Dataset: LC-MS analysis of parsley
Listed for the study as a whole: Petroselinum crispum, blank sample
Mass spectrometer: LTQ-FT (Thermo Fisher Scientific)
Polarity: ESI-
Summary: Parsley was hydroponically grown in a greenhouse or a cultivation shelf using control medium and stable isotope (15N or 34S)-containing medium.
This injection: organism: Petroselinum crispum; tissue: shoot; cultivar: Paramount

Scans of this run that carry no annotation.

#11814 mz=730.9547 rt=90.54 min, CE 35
strong (>30%): 255.0397 281.1335 295.2990 331.0420 381.0007 666.3732 671.4141 684.2250 685.0544 713.2266 715.5439
medium (5-30%): 255.9697 258.2956 268.9977 276.8857 369.0881 431.1035 531.4571 568.9151 581.0963 619.3550 648.2165 657.2913 672.1515 686.7753 692.6047 699.9023 712.4650

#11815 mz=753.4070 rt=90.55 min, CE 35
strong (>30%): 707.3177
medium (5-30%): 249.1952 457.1259 475.4185 689.3600 708.5579 735.2408
weak (<5%): 539.2693

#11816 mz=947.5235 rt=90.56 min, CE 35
strong (>30%): 873.3508 874.9553 928.0320 929.1367
medium (5-30%): 439.3466 660.1447 775.0513 776.7947 869.4520 885.9658 887.0359 909.1445 915.3736

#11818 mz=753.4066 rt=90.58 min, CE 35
strong (>30%): 707.4441
medium (5-30%): 221.1699 249.2452 457.1733 475.3271

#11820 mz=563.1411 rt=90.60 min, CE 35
strong (>30%): 269.0591
medium (5-30%): 431.1902
weak (<5%): 311.1907

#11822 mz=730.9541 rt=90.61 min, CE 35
strong (>30%): 281.0670 319.3395 331.0295 381.1362 430.9982 530.9409 666.2418 684.7364 703.0775 712.3041
medium (5-30%): 218.9341 294.8650 309.1570 325.3142 414.2314 416.3609 489.4102 493.6959 495.6539 546.0070 563.6252 585.9096 671.6479 698.4585 710.7181 713.0809 713.7435 714.6360

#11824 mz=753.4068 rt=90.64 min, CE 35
strong (>30%): 707.4102
medium (5-30%): 221.1751 249.1990 457.2686 475.3679 689.4112
weak (<5%): 685.4755

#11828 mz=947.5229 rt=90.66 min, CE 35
strong (>30%): 368.3375 557.2379 576.9551 601.3968 617.0961 665.1984 694.8945 719.4025 725.5562 795.6087 799.0088 849.8856 881.9754 885.0192 900.3149 902.6958 929.0790
medium (5-30%): 565.1066 768.1293 834.2117 880.7117 892.6617 917.4988 929.8414

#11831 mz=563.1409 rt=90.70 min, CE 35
strong (>30%): 269.1743
medium (5-30%): 311.1539 431.2178

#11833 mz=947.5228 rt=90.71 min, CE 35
strong (>30%): 603.2696 759.2480 827.5135 882.7779 901.5316 915.3897 927.8295 928.8876
medium (5-30%): 793.0327 910.8983 926.8770

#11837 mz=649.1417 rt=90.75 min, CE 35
strong (>30%): 605.2181
medium (5-30%): 630.8688 631.5046
weak (<5%): 563.7622 587.9584 603.8089

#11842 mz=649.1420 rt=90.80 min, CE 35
strong (>30%): 605.2943
medium (5-30%): 587.7283
weak (<5%): 445.3381 631.4970

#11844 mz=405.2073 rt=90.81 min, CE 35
strong (>30%): 299.3161 361.2892 387.2904
medium (5-30%): 145.0912 163.0234 221.0281 237.1706 249.1161 262.9662 273.2390 275.0770 289.2380 290.3078 304.0255 307.2729 311.1975 333.3070 347.3804 348.1403 349.2844 358.2884 359.1816 363.3752 377.3120 388.4003 389.3305
weak (<5%): 303.0901 318.2705

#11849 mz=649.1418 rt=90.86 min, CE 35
strong (>30%): 605.2888
medium (5-30%): 631.0225

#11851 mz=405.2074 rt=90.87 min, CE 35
strong (>30%): 299.2778 349.2589 361.2381 377.3109 387.3745
medium (5-30%): 145.0865 162.9705 237.1660 274.9843 277.2909 289.3027 290.0339 303.1414 304.3400 305.3743 307.2233 309.2130 311.3825 323.3257 331.0656 332.9979 344.0863 345.1898 359.0625 363.2296
weak (<5%): 347.3268 386.3285 389.3992

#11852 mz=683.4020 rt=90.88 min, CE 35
strong (>30%): 277.2693 449.1979
medium (5-30%): 251.2374 253.1976 255.2799 279.2655 423.3192 431.3146 447.1494 641.2210 649.4774 665.4360

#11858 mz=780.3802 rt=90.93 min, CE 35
strong (>30%): 736.3596
medium (5-30%): 268.0662 486.1754 504.3459 762.2971

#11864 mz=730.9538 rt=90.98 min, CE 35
strong (>30%): 281.1523 295.1802 331.1548 381.2016 431.1312 480.9913 530.9549 581.0661 666.3790 684.3285 713.5735
medium (5-30%): 231.1399 268.9665 278.9191 432.3524 469.1072 577.6677 582.1924 624.3692 662.5490 663.5381 665.3030 685.5561 686.3405 689.6431 695.3260 708.0686 715.2719

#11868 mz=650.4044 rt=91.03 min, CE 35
strong (>30%): 215.1897 255.3216 606.2454
medium (5-30%): 452.4183
weak (<5%): 632.5540

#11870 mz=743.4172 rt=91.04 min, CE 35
strong (>30%): 507.2437
medium (5-30%): 255.2385 277.2742 279.3166

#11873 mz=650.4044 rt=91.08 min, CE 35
strong (>30%): 215.0990 452.4048 606.1044
medium (5-30%): 412.1577 632.5341
weak (<5%): 394.3089

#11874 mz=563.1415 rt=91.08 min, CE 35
strong (>30%): 269.0981
medium (5-30%): 431.1334
weak (<5%): 443.1859

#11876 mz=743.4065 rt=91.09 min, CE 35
strong (>30%): 507.2793
medium (5-30%): 277.1630
weak (<5%): 415.2938 665.1823 707.2936

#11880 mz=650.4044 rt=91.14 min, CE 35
strong (>30%): 215.1725 255.2198 452.3383 606.3212
medium (5-30%): 605.7159 632.7111
weak (<5%): 394.1025 631.7916

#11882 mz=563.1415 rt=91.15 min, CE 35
strong (>30%): 269.1306
medium (5-30%): 431.1213
weak (<5%): 443.1316

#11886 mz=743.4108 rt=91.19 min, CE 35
strong (>30%): 507.3233
medium (5-30%): 255.1756 277.2686 415.2848 665.0826
weak (<5%): 483.4256 707.2736

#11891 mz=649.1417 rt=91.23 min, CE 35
strong (>30%): 605.1245
medium (5-30%): 631.1027

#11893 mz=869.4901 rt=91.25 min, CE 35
strong (>30%): 379.1455 397.1473 591.1370 657.1868
medium (5-30%): 277.0902 415.4373 460.2328 478.6849 494.2335 587.4243 597.6812 609.2912 675.0905 764.5611 771.5137 799.5661 823.2695 825.1057 837.1506 848.8699 851.3981
weak (<5%): 385.2489 608.5448 644.0845 715.6520 795.2668

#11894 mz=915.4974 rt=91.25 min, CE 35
strong (>30%): 633.3591 751.6183 796.2930 807.3575 831.1978 855.2636 869.4908 879.1825 883.7036 885.5546 896.8423
medium (5-30%): 759.3320 770.5458 847.5403 875.0917 898.1932

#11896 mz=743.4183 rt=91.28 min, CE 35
strong (>30%): 507.3705
medium (5-30%): 255.2570 277.2707 279.3259 665.1878
weak (<5%): 483.4426
